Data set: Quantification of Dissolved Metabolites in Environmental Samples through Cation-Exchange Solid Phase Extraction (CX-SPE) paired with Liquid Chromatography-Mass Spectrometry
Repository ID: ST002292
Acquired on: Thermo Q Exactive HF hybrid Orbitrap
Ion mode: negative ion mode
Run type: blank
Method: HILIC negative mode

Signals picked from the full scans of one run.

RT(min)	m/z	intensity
1.62	197.082	1.2e5
1.62	61.036	1.1e5
1.62	61.027	1.1e5
1.62	206.163	1.0e5
1.62	132.867	9.5e4
1.62	209.118	8.9e4
1.62	225.060	7.9e4
1.63	199.134	3.5e5
1.63	207.103	2.7e5
1.63	200.031	2.0e5
1.63	237.150	1.6e5
1.63	129.989	1.6e5
1.63	146.024	1.3e5
1.63	201.023	1.2e5
1.63	259.044	1.1e5
1.63	314.177	1.1e5
1.63	135.035	1.1e5
1.63	201.149	8.6e4
1.63	234.078	8.0e4
1.65	179.053	3.0e5
1.65	257.082	2.4e5
1.65	256.102	2.2e5
1.65	211.134	1.8e5
1.65	239.039	1.7e5
1.65	223.098	1.7e5
1.65	148.113	1.6e5
1.65	239.141	1.5e5
1.65	285.078	1.4e5
1.65	200.002	1.4e5
1.65	92.050	1.3e5
1.65	265.088	1.3e5
1.65	169.123	1.3e5
1.65	249.093	1.1e5
1.65	301.073	9.0e4
1.65	268.083	8.6e4
1.65	264.125	7.6e4
1.66	198.059	3.4e5
1.66	314.068	3.3e5
1.66	224.002	2.8e5
1.66	301.018	2.7e5
